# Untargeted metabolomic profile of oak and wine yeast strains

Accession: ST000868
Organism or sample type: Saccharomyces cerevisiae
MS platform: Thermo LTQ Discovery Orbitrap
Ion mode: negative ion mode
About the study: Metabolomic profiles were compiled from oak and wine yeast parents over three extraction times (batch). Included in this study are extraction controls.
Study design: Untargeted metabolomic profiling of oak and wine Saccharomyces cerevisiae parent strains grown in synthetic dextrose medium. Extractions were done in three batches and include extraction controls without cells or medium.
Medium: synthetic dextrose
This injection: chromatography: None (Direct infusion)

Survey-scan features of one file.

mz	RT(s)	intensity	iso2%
153.017	14	8.9e4	-
205.053	14	7.2e4	-
246.067	14	6.3e4	-
354.153	14	6.2e4	-
321.211	14	4.5e4	-
361.008	14	4.5e4	-
104.036	14	3.8e4	-
244.894	14	3.7e4	-
783.540	14	3.6e4	-
215.033	14	3.5e4	-
517.025	14	3.3e4	-
280.996	14	3.2e4	-
280.168	14	3.1e4	-
115.021	14	2.2e4	-
367.106	15	2.5e6	-
145.062	15	1.0e6	-
366.110	15	6.1e5	-
359.120	15	3.3e5	-
247.064	15	2.1e5	-
174.089	15	2.0e5	-
307.085	15	1.8e5	-
283.030	15	1.1e5	-
187.042	15	9.9e4	-
168.028	15	9.7e4	-
168.991	15	9.3e4	-
228.920	15	8.7e4	-
276.848	15	8.7e4	-
306.088	15	5.8e4	-
139.008	15	5.3e4	-
157.032	15	5.2e4	-
319.926	15	4.6e4	-
217.013	15	4.3e4	-
320.988	15	4.3e4	-
456.911	15	3.5e4	-
471.080	15	2.4e4	-
179.057	15	8.9e5	-
351.222	15	2.2e5	-
439.274	15	6.0e4	-
154.063	15	5.1e4	-
308.796	15	4.8e4	-
344.033	15	4.0e4	-
212.946	15	3.6e4	-
314.989	15	3.5e4	-
356.900	15	2.9e4	-
352.936	15	2.9e4	-
201.039	15	2.7e4	-
156.991	16	7.4e4	-
94.981	16	2.0e6	-
141.017	17	8.5e4	-
183.018	17	6.1e4	-
167.044	17	5.3e4	-
330.864	17	5.3e4	-
178.973	17	4.5e4	-
268.860	17	4.2e4	-
158.971	17	4.6e4	-
281.109	18	5.4e4	-
485.789	18	4.1e4	-
290.871	18	3.6e4	-
317.162	18	4.1e4	-
256.855	18	4.0e4	-
274.897	18	2.4e4	-
96.978	19	6.3e4	-
196.994	19	9.9e4	-
316.829	20	3.8e4	-
94.981	20	2.3e6	-
76.970	20	8.1e5	-
320.844	20	7.5e4	-
270.849	20	6.4e4	-
77.970	20	5.1e4	-
196.945	20	3.8e4	-
235.041	20	3.4e4	-
236.862	21	1.8e5	-
195.879	21	3.4e4	-
157.064	21	1.3e5	-
159.007	21	1.0e5	-
358.800	21	5.6e4	-
240.881	21	3.2e4	-
230.950	22	5.7e4	-
154.916	22	4.9e4	-
288.875	22	3.4e4	-
188.903	22	3.9e4	-
205.007	22	3.6e4	-
316.968	22	2.6e4	-
276.854	23	1.3e5	-
181.083	23	4.1e4	-
294.897	23	2.7e4	-
132.937	24	3.4e4	-
699.523	24	4.5e4	-
342.826	25	1.5e5	-
115.017	25	1.1e5	-
198.906	25	7.4e4	-
262.879	25	5.6e4	-
238.860	25	4.9e4	-
290.842	25	4.3e4	-
78.967	25	2.7e4	-
316.678	26	2.3e4	-
59.050	26	1.1e5	-
195.893	26	3.5e4	-
420.022	26	2.6e4	-
220.888	27	5.7e5	-
260.880	27	2.4e5	-
382.818	27	5.3e4	-
173.105	27	6.4e4	-
318.901	27	6.1e4	-
354.832	27	5.6e4	-
196.963	27	5.4e4	-
196.994	28	9.8e4	-
150.948	28	4.8e4	-
59.050	28	1.1e5	-
264.160	28	2.0e4	-
196.942	29	2.6e4	-
60.994	29	5.6e4	-
216.005	29	2.8e4	-
87.552	31	2.3e4	-
195.887	31	6.1e4	-
323.190	31	3.9e4	-
241.218	31	2.9e4	-
118.943	31	2.5e4	-
332.852	32	1.1e5	-
94.981	33	2.8e6	-
76.970	33	9.9e5	-
160.950	33	1.7e5	-
116.960	33	1.5e5	-
100.986	33	1.2e5	-
304.870	33	9.9e4	-
308.928	33	4.6e4	-
360.839	33	4.5e4	-
783.539	33	4.5e4	-
195.881	33	6.2e4	-
60.993	33	4.3e4	-
680.357	33	4.1e4	-
78.967	33	4.1e4	-
699.521	34	3.8e4	-
178.963	34	3.4e4	-
485.778	34	4.4e4	-
220.981	34	3.4e4	-
316.851	34	2.9e4	-
248.870	35	3.6e4	-
222.927	35	3.1e4	-
269.249	35	3.4e4	-
66.085	36	2.2e4	-
132.937	36	3.7e4	-
79.958	36	2.5e4	-
219.067	39	3.6e4	-
328.851	40	4.3e4	-
